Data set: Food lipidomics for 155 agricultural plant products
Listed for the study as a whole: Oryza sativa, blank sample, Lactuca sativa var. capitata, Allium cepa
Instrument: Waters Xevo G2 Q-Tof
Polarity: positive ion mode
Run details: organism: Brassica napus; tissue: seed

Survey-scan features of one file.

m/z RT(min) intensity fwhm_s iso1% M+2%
1034.9078 10.12 3.1e3 15 - -
1035.9095 10.15 3.2e3 6 - -
958.8751 10.19 2.0e6 8 66 22
999.9009 10.19 6.0e4 8 70 25
996.8907 10.19 3.0e4 8 74 25
960.2820 10.19 9.7e3 8 - -
959.2186 10.19 8.5e3 6 - -
963.8171 10.19 3.3e3 15 - -
1088.9706 10.19 3.0e3 10 - -
1075.9619 10.19 2.7e3 6 - -
1049.7507 10.19 2.4e3 10 - -
984.5353 10.26 2.7e3 11 - -
984.8904 10.29 2.8e6 11 69 23
1025.9173 10.29 7.6e4 11 71 28
985.5767 10.29 7.0e3 9 - -
984.6153 10.29 5.4e3 13 - -
1075.7574 10.29 4.3e3 9 50 -
1100.9755 10.29 3.9e3 9 - -
1073.7634 10.29 3.2e3 9 - -
946.8757 10.37 9.4e3 8 61 -
1010.9052 10.40 4.3e6 11 76 28
1011.2930 10.40 9.9e4 9 - -
1012.3324 10.40 6.2e4 9 - -
1013.3653 10.40 4.5e4 9 - -
1011.7960 10.40 4.0e4 11 - -
1012.0681 10.40 3.7e4 7 - -
1013.6266 10.40 1.8e4 5 - -
1012.6069 10.40 1.7e4 7 182 -
1014.4021 10.40 1.2e4 5 - -
1014.1483 10.40 1.0e4 5 80 -
1010.6126 10.40 7.3e3 11 - -
1101.7773 10.40 6.3e3 13 54 -
1126.9870 10.40 5.2e3 11 74 -
1016.9345 10.40 2.8e3 11 32 -
1015.1766 10.40 2.8e3 9 61 -
1051.9308 10.43 1.0e5 11 77 28
1010.7769 10.43 6.5e4 9 - -
1011.6039 10.43 1.4e4 9 - -
1011.1634 10.43 6.1e3 11 - -
1099.7729 10.43 4.9e3 9 82 -
1011.4073 10.43 4.7e3 13 - -
1141.0019 10.43 3.8e3 11 61 36
1080.9515 10.45 2.3e3 9 - -
1081.9289 10.45 2.1e3 11 - -
1039.9374 10.48 4.7e3 11 44 -
998.9051 10.51 5.7e4 8 74 27
1036.9210 10.51 2.0e4 12 77 -
972.8901 10.51 1.3e4 13 63 24
1016.8641 10.51 5.4e3 6 - -
1032.8371 10.51 2.1e3 9 - -
960.8910 10.58 4.7e5 11 66 25
1001.9183 10.58 2.0e4 11 59 18
992.8761 10.58 3.5e3 11 - -
986.9060 10.62 2.6e6 8 69 24
1027.9334 10.62 6.6e4 8 76 30
934.8763 10.62 2.9e4 11 75 28
987.6868 10.62 6.5e3 8 - -
1102.9896 10.62 4.0e3 15 - -
1118.0115 10.62 2.5e3 8 - -
1075.7725 10.62 2.4e3 8 - -
1024.9214 10.65 1.5e4 8 - -
988.7918 10.65 6.8e3 10 - -
986.5611 10.65 4.5e3 15 - -
987.6268 10.65 2.8e3 10 - -
1117.0171 10.65 2.0e3 16 - -
1012.9223 10.72 4.2e6 10 76 29
1053.9482 10.72 1.0e5 10 77 27
1014.3501 10.72 6.1e4 8 - -
1015.3840 10.72 4.1e4 6 - -
1013.8146 10.72 4.1e4 10 30 -
1014.0861 10.72 3.4e4 10 - -
1015.1276 10.72 2.7e4 6 - -
1015.6463 10.72 1.7e4 8 10 -
1101.7865 10.72 4.7e3 14 - -
1130.0056 10.72 3.8e3 12 - -
1104.7943 10.72 3.2e3 8 - -
995.8910 10.72 2.5e3 14 - -
1012.4357 10.76 2.0e3 10 - -
1012.8051 10.79 3.4e4 12 - -
1143.0253 10.79 3.5e3 16 91 -
1033.8555 10.82 2.6e3 19 - -
1018.8825 10.86 4.0e3 16 - -
1038.9383 10.89 5.2e5 8 73 30
1000.9241 10.89 4.9e4 10 74 33
1079.9666 10.89 1.5e4 8 86 40
974.9069 10.89 6.8e3 8 65 32
1044.9035 10.89 4.1e3 12 30 -
419.3162 10.89 3.3e3 26 31 -
1052.9509 10.89 2.7e3 10 - -
1067.9592 10.96 2.8e3 14 - -
1026.9366 11.00 3.8e4 8 75 35
1019.8888 11.02 8.2e3 17 - -
1020.9048 11.02 4.8e3 29 - -
1035.8636 11.02 2.0e3 19 76 54
1015.6480 11.08 1.0e4 12 - -
1131.0223 11.08 5.7e3 13 72 32
1105.8118 11.08 5.0e3 8 68 25
1014.9366 11.11 3.8e6 10 75 28
988.9206 11.11 1.5e5 13 72 26
1055.9626 11.11 8.7e4 13 79 30
